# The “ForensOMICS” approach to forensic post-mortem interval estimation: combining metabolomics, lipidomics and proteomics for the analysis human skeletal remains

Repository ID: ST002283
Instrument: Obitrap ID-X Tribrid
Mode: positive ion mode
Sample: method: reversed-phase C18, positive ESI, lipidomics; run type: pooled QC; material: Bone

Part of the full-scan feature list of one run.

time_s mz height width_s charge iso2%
280 593.4963 5.8e5 6 - -
280 661.5265 4.6e5 8 1 -
280 607.0942 4.4e5 6 - -
281 694.5605 1.0e6 11 1 -
283 756.6333 4.7e5 5 - -
283 478.3890 3.9e5 14 - -
284 678.5656 6.7e5 8 1 -
285 1036.7699 7.8e5 15 1 -
285 639.5303 6.4e5 6 - -
285 976.7415 4.7e5 12 1 -
285 1041.6590 4.6e5 5 1 -
285 826.6380 4.1e5 12 - -
286 812.6225 1.9e6 9 1 29
286 487.3604 1.9e6 8 - -
286 531.3863 1.4e6 8 1 -
286 994.7524 1.4e6 11 - -
286 588.4615 1.3e6 5 - -
286 810.6070 1.2e6 9 1 -
286 575.4108 1.1e6 8 1 -
286 473.3446 9.6e5 8 - -
286 619.4376 9.5e5 8 1 -
286 517.3705 8.9e5 9 - -
286 663.4633 7.6e5 8 1 -
286 719.5683 7.6e5 5 1 -
286 707.4898 7.2e5 2 - -
286 794.6121 7.1e5 10 1 -
286 561.3966 6.9e5 8 - -
286 1008.7356 6.4e5 9 1 -
286 820.5964 6.3e5 9 - -
286 824.6224 6.2e5 8 - -
286 822.0710 6.0e5 6 - -
286 968.7359 5.6e5 11 - -
286 768.5964 5.6e5 11 - -
286 634.4490 5.5e5 5 - -
286 856.6474 5.2e5 10 1 -
286 872.6795 5.1e5 9 - -
286 649.4489 5.0e5 4 - -
286 394.3679 5.0e5 6 - -
286 674.5028 5.0e5 6 - -
286 798.6065 5.0e5 6 - -
286 1168.8482 4.9e5 11 - -
286 953.6689 4.8e5 3 - -
286 993.7435 4.8e5 14 - -
286 902.1262 4.6e5 2 - -
286 598.4512 4.4e5 9 - -
286 605.4226 4.3e5 8 - -
286 1019.6758 4.3e5 4 1 -
286 545.3653 4.3e5 7 - -
286 702.5870 4.2e5 5 - -
286 802.5912 4.2e5 9 1 -
286 624.5186 4.2e5 8 - -
286 997.6937 4.1e5 8 - -
286 766.5810 4.1e5 5 - -
286 858.6614 4.0e5 6 - -
286 795.5431 3.9e5 6 - -
286 1140.8181 3.8e5 11 - -
286 804.6035 3.8e5 10 - -
286 982.7096 3.7e5 8 - -
286 974.7276 3.6e5 11 - -
286 927.7308 3.6e5 3 - -
286 638.5346 3.5e5 11 - -
286 1067.6749 3.5e5 5 - -
287 501.3396 5.7e5 7 - -
287 672.4884 8.5e5 10 - -
287 614.4474 4.2e5 16 - -
288 633.4462 1.3e6 6 - -
288 999.7083 7.5e5 10 1 -
288 485.3596 6.2e5 9 - -
288 861.6047 4.9e5 8 - -
288 741.5501 4.7e5 5 - -
288 488.3616 4.5e5 10 - -
288 829.5772 4.2e5 7 - -
288 849.6407 3.8e5 6 - -
288 707.5426 3.7e5 5 - -
288 443.3343 1.9e6 8 1 -
288 591.4587 1.9e6 7 1 -
288 817.5780 1.9e6 7 1 -
288 733.5561 1.2e6 7 1 -
288 671.4851 1.1e6 8 - -
288 628.4619 9.2e5 8 - -
288 629.4725 8.3e5 8 1 -
288 815.5628 7.7e5 8 1 -
288 597.4480 7.7e5 6 - -
288 995.7560 7.7e5 11 - -
288 728.6011 6.6e5 9 - -
288 547.4327 5.9e5 8 - -
288 850.6401 5.5e5 8 1 -
288 854.6320 5.3e5 6 - -
288 983.7147 5.2e5 9 1 -
288 594.5081 4.8e5 9 1 -
288 827.6603 4.6e5 6 1 -
288 964.7090 4.5e5 9 1 103
288 643.4896 4.5e5 6 - -
288 970.7504 4.4e5 11 - -
288 973.6944 4.4e5 11 - -
288 981.6985 4.3e5 6 - -
288 792.5978 3.8e5 9 - -
288 667.5328 3.6e5 9 - -
288 868.6475 3.6e5 7 - -
289 843.5916 1.9e6 8 1 29
289 655.4900 1.8e6 9 - -
289 573.4480 1.7e6 6 1 -
289 601.4761 1.6e6 9 1 -
289 399.3081 1.2e6 7 1 -
289 836.6226 1.0e6 9 1 -
289 631.4908 9.9e5 9 - -
289 653.4741 9.6e5 5 1 -
289 455.3131 9.6e5 4 - -
289 429.3185 9.2e5 8 - -
289 605.4758 8.6e5 8 1 -
289 841.5778 8.2e5 8 1 -
289 878.6384 7.9e5 8 - -
289 457.3137 6.8e5 8 - -
289 383.3312 6.8e5 5 - -
289 551.4662 6.7e5 7 - -
289 425.3615 6.7e5 7 - -
289 773.5522 5.9e5 7 1 -
289 675.5155 5.9e5 9 - -
289 729.6053 5.5e5 5 - -
289 433.3310 5.2e5 9 - -
289 686.4490 4.9e5 3 - -
289 385.2926 4.7e5 5 - -
289 800.5677 4.6e5 10 - -
289 455.3730 4.5e5 7 - -
289 831.5939 4.4e5 8 - -
289 413.2875 4.4e5 8 - -
289 791.5935 4.4e5 11 - -
289 548.5029 4.3e5 7 - -
289 859.5966 4.1e5 6 - -
289 575.4640 4.1e5 7 - -
289 852.6532 4.0e5 15 - -
289 887.6125 4.0e5 8 - -
289 432.2803 4.0e5 9 - -
289 548.4363 3.9e5 4 - -
289 641.4699 3.8e5 8 - -
289 1010.7456 3.6e5 12 - -
289 627.4586 6.2e5 7 - -
289 985.7305 5.5e5 12 1 -
289 593.4165 5.0e5 5 - -
289 930.7062 3.9e5 10 - -
289 616.4948 3.6e5 10 - -
290 1096.7898 4.2e5 12 - -
291 533.4558 5.8e5 7 1 -
291 656.4935 9.6e5 9 - -
291 898.6942 5.7e5 10 - -
291 819.5914 5.4e5 9 - -
291 647.4846 5.3e5 6 - -
291 957.6985 5.3e5 10 1 -
291 952.7414 5.0e5 15 - -
291 632.4942 4.5e5 9 - -
291 959.7162 4.2e5 11 - -
291 1001.7230 4.0e5 10 - -
291 954.7563 3.7e5 11 - -
291 590.4795 3.6e5 10 - -
291 997.7703 3.6e5 12 - -
291 896.6789 3.5e5 12 - -
292 650.5345 9.1e5 10 1 -
292 559.4711 7.3e5 12 1 -
292 596.5234 6.1e5 6 1 -
293 840.6518 9.1e5 14 1 -
293 678.5654 7.7e5 6 1 -
293 864.6538 6.2e5 6 1 -
293 463.3782 5.8e5 8 - -
293 996.7651 5.7e5 12 - -
293 756.6328 5.7e5 4 1 -
293 969.7399 3.9e5 11 - -
293 926.7253 3.8e5 13 1 -
293 696.5747 3.6e5 5 - -
294 866.6686 1.0e6 6 1 26
294 1022.7832 7.2e5 5 1 -
296 624.5547 1.5e6 10 - -
297 764.6247 4.0e5 5 1 -
297 508.4355 1.6e6 5 1 -
298 561.4866 9.7e5 14 1 -
298 625.5583 8.1e5 8 1 -
298 524.4673 3.9e5 4 - -
298 354.3729 3.8e5 5 - -
299 536.5033 4.2e5 11 - -
311 622.5396 2.0e6 16 1 -
311 702.5353 1.9e6 17 1 12
311 778.6405 1.8e6 6 1 -
311 688.5195 1.2e6 17 1 -
311 592.4930 9.7e5 6 1 -
311 750.6093 7.7e5 10 1 -
311 510.4358 7.5e5 3 - -
311 776.5730 7.4e5 17 1 -
311 752.6241 7.0e5 8 1 -
311 466.4100 6.4e5 12 1 -
311 1124.8221 5.5e5 4 - -
311 1037.7724 4.7e5 3 - -
311 832.6336 4.3e5 16 - -
311 1096.7904 3.7e5 4 1 -
311 554.4616 3.6e5 3 - -
312 1168.8479 4.8e5 10 - -
312 733.5832 4.5e5 9 1 -
312 594.5079 4.4e5 21 - -
312 636.7796 4.0e5 3 - -
312 978.7577 6.8e5 21 - -
312 524.7078 4.6e5 3 - -
314 1006.7887 4.1e5 14 - -
314 1080.7955 5.6e5 6 - -
314 628.5493 3.7e5 13 1 -
315 562.5185 5.7e5 6 1 -
317 698.2720 8.6e5 5 1 48
317 829.6773 5.8e5 6 - -
317 631.4896 4.7e5 21 - -
317 697.5245 4.3e5 6 1 -
319 626.5343 8.1e5 17 - -
322 670.5602 1.1e6 11 1 16
323 642.5293 6.5e5 10 1 -
323 848.6594 5.5e5 16 - -
323 647.4847 3.7e5 9 - -
323 766.6392 1.3e6 6 - -
323 721.5825 5.2e5 6 1 -
323 738.6094 4.3e5 6 - -
325 427.3779 1.5e6 6 1 -
325 764.6248 1.4e6 7 1 -
325 673.4986 7.9e5 17 1 -
325 747.5983 7.7e5 7 1 -
325 767.6432 7.0e5 6 - -
325 655.5693 6.4e5 17 - -
325 850.6739 5.1e5 15 1 -
325 800.5617 4.6e5 2 - -
325 449.3600 4.1e5 4 - -
327 687.1821 6.8e5 13 - -
327 668.5452 1.5e6 16 1 -
327 688.1800 5.1e5 13 - -
328 714.2127 5.8e5 8 1 41
329 422.3841 9.9e5 12 1 -
330 562.4823 9.1e5 6 1 -
330 820.6290 3.6e5 19 - -
331 654.5655 1.6e6 14 - -
331 686.1815 1.2e6 13 - -
331 429.3726 8.6e5 5 1 -
331 591.4975 6.7e5 12 - -
331 620.5241 6.2e5 6 1 -
331 622.1042 5.0e5 6 - -
331 642.5660 4.9e5 5 1 -
331 614.5345 3.9e5 5 1 -
336 726.5234 2.0e6 9 - -
336 617.5131 1.7e6 6 1 -
336 835.5845 1.6e6 4 2 -
336 790.5874 1.6e6 10 - -
336 777.5431 1.5e6 5 1 -
336 857.5982 1.4e6 8 2 -
336 594.5086 1.2e6 3 1 -
336 992.7421 1.0e6 10 - -
336 712.5075 1.0e6 5 - -
336 792.5620 1.0e6 19 - -
336 834.6131 9.8e5 9 - -
336 657.5054 9.6e5 9 - -
336 1080.7958 8.7e5 8 - -
336 628.4988 8.5e5 9 - -
336 453.3339 8.4e5 5 1 -
336 843.5831 8.4e5 9 2 -
336 756.5338 8.0e5 8 - -
336 880.1123 7.9e5 8 2 -
336 960.7479 7.4e5 4 - -
336 747.5664 7.3e5 9 - -
336 504.4412 7.3e5 5 - -
336 1124.8224 7.1e5 16 1 33
336 976.7424 7.1e5 9 - -
336 607.4926 6.8e5 11 1 -
336 840.6528 6.8e5 10 - -
336 901.6242 6.3e5 11 2 -
336 1168.8481 6.0e5 9 1 -
336 876.6588 5.9e5 10 1 -
336 513.8885 5.9e5 10 - -
336 905.6930 5.8e5 9 1 43
336 716.5146 5.7e5 19 - -
336 950.7255 5.7e5 17 - -
336 566.4773 5.5e5 4 - -
336 716.5515 5.4e5 6 - -
336 524.3745 5.4e5 6 - -
336 698.5874 5.4e5 14 1 -
336 689.5234 5.3e5 9 - -
336 772.6149 5.3e5 6 - -
336 768.5967 5.2e5 16 - -
336 1052.7647 5.0e5 10 1 -
336 1004.7725 4.9e5 6 1 -
336 820.5971 4.6e5 10 - -
336 636.4453 4.5e5 10 - -
336 717.5203 4.5e5 3 - -
336 852.6531 4.5e5 9 1 -
336 1184.8439 4.4e5 8 1 -
336 728.5869 4.4e5 23 - -
336 612.4271 4.1e5 3 3 -
336 849.6609 4.0e5 3 - -
336 492.4050 4.0e5 3 - -
336 1096.7908 4.0e5 19 - -
336 598.5398 4.0e5 6 - -
336 887.6088 4.0e5 8 2 -
336 563.7368 3.9e5 8 - -
336 735.0222 3.8e5 5 - -
336 1002.7575 3.7e5 8 - -
336 568.4932 3.6e5 6 - -
336 974.7273 3.6e5 7 1 -
336 778.6175 3.5e5 8 - -
336 616.4906 3.5e5 14 - -
336 1009.7405 3.8e5 7 1 -
336 607.7630 3.5e5 8 - -
337 799.5574 1.2e6 19 2 -
337 814.5755 9.7e5 15 - -
337 629.4714 9.0e5 8 1 -
337 633.5080 8.1e5 13 - -
337 626.2148 7.1e5 5 1 53
337 794.6124 6.6e5 38 - -
337 568.4001 5.5e5 4 - -
337 580.4290 4.9e5 5 - -
337 744.5832 4.3e5 3 - -
337 760.5777 4.3e5 18 1 -
337 654.2462 3.9e5 3 - -
337 945.6509 3.6e5 10 2 -
341 1106.8641 1.1e6 3 1 30
341 1083.7886 9.5e5 4 1 36
341 510.4361 8.9e5 5 1 -
341 563.5026 6.9e5 9 - -
341 534.4083 6.6e5 5 - -
341 1061.8056 5.9e5 3 1 -
341 619.5076 5.8e5 5 - -
341 1081.7996 5.5e5 8 - -
341 812.6227 5.3e5 14 1 -
341 865.5949 5.0e5 8 - -
341 575.4442 4.9e5 5 - -
341 554.4621 4.6e5 9 - -
341 598.4515 4.0e5 5 - -
342 590.4813 5.2e5 6 - -
342 634.5114 4.2e5 13 - -
342 480.3894 3.9e5 19 - -
342 677.5581 1.1e6 6 - -
342 756.5522 3.5e5 5 1 -
343 626.5704 6.6e5 13 - -
344 592.4599 7.3e5 6 1 -
344 596.5237 5.3e5 12 - -
344 564.4286 4.5e5 7 1 -
345 655.4903 4.9e5 10 - -
346 838.6376 5.3e5 25 1 -
346 535.4715 3.8e5 10 1 -
347 620.5239 8.5e5 8 - -
349 592.4932 7.6e5 9 1 -
349 621.5272 4.1e5 6 - -
349 688.4887 3.8e5 7 - -
354 782.5679 1.1e6 6 1 17
354 701.5583 5.9e5 8 - -
354 607.4925 5.8e5 8 1 -
358 656.5816 1.0e6 8 1 -
358 539.0491 5.6e5 5 - -
358 650.5345 3.9e5 7 - -
359 527.4020 2.1e6 5 - -
359 571.9298 1.9e6 5 - -
359 557.4125 1.7e6 20 1 -
359 549.9170 1.7e6 13 - -
359 633.5077 1.7e6 7 - -
359 513.3865 1.2e6 5 1 -
359 579.9272 1.1e6 6 - -
359 378.3581 1.0e6 5 - -
359 655.4902 9.1e5 7 - -
359 466.4101 8.4e5 4 1 -
359 592.4188 7.9e5 5 - -
359 682.9980 6.5e5 7 - -
359 364.3421 6.3e5 4 - -
359 849.6622 6.2e5 5 - -
359 832.6328 6.1e5 5 - -
359 579.4976 5.5e5 6 - -
359 837.6619 5.3e5 4 - -
359 538.5189 5.2e5 5 - -
359 854.6687 4.3e5 21 - -
359 784.6273 4.3e5 9 - -
359 882.6991 4.1e5 10 - -
359 803.5996 3.9e5 6 - -
359 924.6400 3.8e5 4 - -
359 464.3733 3.7e5 5 - -
359 534.3867 3.5e5 23 - -
361 703.5389 1.1e6 4 - -
361 848.6593 9.8e5 9 - -
361 981.7767 9.6e5 25 - -
361 510.4359 9.4e5 4 - -
361 996.7676 8.9e5 23 1 -
361 943.7194 7.3e5 3 1 -
361 634.5111 7.3e5 8 - -
361 954.7570 6.9e5 23 1 -
361 443.3349 6.5e5 3 - -
361 836.6588 6.3e5 30 - -
361 866.6692 6.1e5 14 - -
361 905.6922 6.0e5 5 - -
361 966.7919 6.0e5 8 - -
361 487.3605 5.9e5 2 - -
361 880.6846 5.5e5 13 1 -
361 770.6118 5.5e5 10 - -
361 715.5743 5.5e5 4 - -
361 791.5928 5.5e5 5 - -
361 656.4936 4.5e5 7 - -
361 1009.8079 4.3e5 6 - -
361 794.6500 4.2e5 13 - -
361 658.5610 4.1e5 7 - -
361 509.6984 4.1e5 3 - -
361 942.7111 3.7e5 13 - -
361 524.4510 3.7e5 7 - -
361 856.6839 3.7e5 15 - -
361 619.5289 3.7e5 8 - -
